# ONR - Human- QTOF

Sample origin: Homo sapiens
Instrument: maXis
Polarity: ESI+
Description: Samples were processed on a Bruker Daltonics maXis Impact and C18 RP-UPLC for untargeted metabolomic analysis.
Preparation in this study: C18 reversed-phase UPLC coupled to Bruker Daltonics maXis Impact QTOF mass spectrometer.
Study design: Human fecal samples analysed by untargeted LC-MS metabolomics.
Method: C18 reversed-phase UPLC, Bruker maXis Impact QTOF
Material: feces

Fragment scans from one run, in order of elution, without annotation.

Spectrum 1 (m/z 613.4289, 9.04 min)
613.4296:100 611.4066:8 610.3817:2 427.3598:12 425.3374:2 318.1831:2 317.1721:14 315.1578:2 283.2614:5 171.1021:2

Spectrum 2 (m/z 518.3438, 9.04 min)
518.3444:100 516.3809:20 515.3726:28 211.0950:10 195.0982:5

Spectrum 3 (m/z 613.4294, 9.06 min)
613.4279:100 611.4137:9 610.3788:3 427.3605:9 328.2293:13 327.2282:7 318.1752:7 317.1732:29 283.2622:7 123.0416:4

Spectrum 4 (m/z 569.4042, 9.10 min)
569.4061:100 567.6278:6 567.3909:9 566.6236:8 311.3161:14 310.3149:10 283.2829:6 282.2844:11 266.2542:4 205.0833:4

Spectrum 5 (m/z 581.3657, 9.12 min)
579.3873:100 578.6634:23 546.3510:11 545.3412:59 423.2412:27 323.1472:9 267.1177:12 233.0763:19 211.0596:11 109.1019:8

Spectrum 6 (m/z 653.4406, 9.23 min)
653.4390:100 651.4156:25 650.4451:5 609.4503:4 465.3359:9 381.3530:3 311.2939:4 211.0960:8 151.1118:3 121.1003:3

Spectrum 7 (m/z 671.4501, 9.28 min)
671.4539:100 669.4275:20 668.4593:15 483.3570:5 401.2370:6 312.2981:6 311.2993:12 227.1287:10 137.0993:5 123.0445:5

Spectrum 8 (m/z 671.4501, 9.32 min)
671.4475:100 669.4781:15 669.4169:18 668.6240:14 668.4595:21 533.3757:11 483.3467:15 311.2940:19 283.2677:20 211.1363:10

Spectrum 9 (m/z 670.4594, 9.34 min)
670.4561:100 668.4692:6 668.4044:5 667.4551:9 425.3423:4 312.2990:8 311.2949:25 293.1742:4 291.1595:4 283.2657:4

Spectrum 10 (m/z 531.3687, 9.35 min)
531.3666:100 529.4115:42 529.3529:18 529.2926:5

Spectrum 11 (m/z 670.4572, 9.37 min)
670.4580:100 668.6273:6 668.4319:6 667.6483:5 667.4512:22 311.2955:19 283.2619:6 221.1184:6 184.8904:5 123.0399:6

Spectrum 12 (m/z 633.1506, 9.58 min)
633.1516:100 631.5214:2 631.4255:6 357.0690:6 355.0697:5 329.2481:2 299.0660:2 225.0438:3 223.0646:6 184.8895:3

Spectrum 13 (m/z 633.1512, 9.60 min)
633.1513:100 631.4145:4 361.0312:2 357.0699:8 356.0689:2 355.0699:2 299.0598:3 225.0613:4 224.0643:3 223.0633:2

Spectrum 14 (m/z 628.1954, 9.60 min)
359.0272:17 357.0707:25 356.0727:26 355.0724:100 300.0636:21 299.0616:51 285.0098:36 281.0503:19 225.0461:23 223.0653:48

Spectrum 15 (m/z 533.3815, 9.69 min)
533.3815:100 531.3850:15 339.2901:9 282.2831:5 195.0980:9 184.8895:9 123.0457:5

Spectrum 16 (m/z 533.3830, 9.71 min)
533.3820:100 531.4361:4 531.3654:4 530.4477:3 339.2891:5 282.2824:7 251.1273:5 249.1088:3 195.1011:3 184.8894:7

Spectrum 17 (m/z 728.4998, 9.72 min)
728.4987:100 725.4924:7 686.4354:5 533.3816:4 414.3026:19 339.2637:5 299.2563:4 284.8179:4 243.2128:4 215.1811:4

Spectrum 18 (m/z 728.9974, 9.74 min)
728.9979:100 727.4565:6 639.4517:3 587.5493:4 415.3004:10 414.3011:20 371.1579:3 237.1118:4

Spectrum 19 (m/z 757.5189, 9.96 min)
757.5179:100 755.5500:2 518.6542:2 425.3398:1 284.8148:2 125.0955:2

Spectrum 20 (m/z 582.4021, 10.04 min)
582.4022:100 580.4182:6 580.3601:6 579.6754:13 579.5905:6 579.4158:6 558.0203:8 415.2746:5 184.8901:6 123.0429:7

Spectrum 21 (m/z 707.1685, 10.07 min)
707.1699:100 705.4889:6 704.4843:8 703.4773:3 357.0641:5 356.0720:2 343.0239:2 281.0471:3 177.0872:2 149.0452:2

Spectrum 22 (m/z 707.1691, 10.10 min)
707.1697:100 705.4888:3 704.4738:2 414.2997:2 358.0662:2 357.0729:3 356.0741:4 355.0709:4 299.0632:2 225.0643:2

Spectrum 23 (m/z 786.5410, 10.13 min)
786.5399:100 784.5204:2 783.5068:2 621.4348:3 486.2592:2 342.7861:2 333.1688:2 307.1842:2 284.8111:4

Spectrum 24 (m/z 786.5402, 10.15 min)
786.5405:100 783.5311:2 561.3853:1 400.7339:1 389.2504:2 352.8051:1 342.7752:2 190.9011:2 184.8888:1

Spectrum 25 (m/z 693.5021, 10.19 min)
693.5062:100 691.5798:4 691.4874:15 633.4637:3 321.2457:6 311.2926:4 190.9021:9 184.8927:3 135.0434:3 133.1029:5

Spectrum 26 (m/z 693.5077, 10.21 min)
693.5070:100 691.4833:19 690.4769:16 552.5357:5 395.2494:9 342.7736:6 339.2687:5 321.2369:10 235.1342:5

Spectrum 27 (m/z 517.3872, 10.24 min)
517.3828:47 515.4412:13 515.3632:21 515.2750:6 235.1283:13 234.1209:9 233.1158:100 197.0802:5 184.8887:7 123.0426:6

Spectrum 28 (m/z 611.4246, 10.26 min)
611.4240:100 609.4600:3 309.1271:3 283.2597:8 265.1036:4 140.0685:3

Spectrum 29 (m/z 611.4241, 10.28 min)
611.4222:100 609.4263:5 609.3801:5 608.4741:6 309.1375:5 295.1532:6 283.2665:21 269.1348:5 226.2507:5 181.0863:6

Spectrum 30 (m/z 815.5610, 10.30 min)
815.5600:100 813.5389:5 755.5120:4 754.4943:8 308.8084:4 123.0401:4
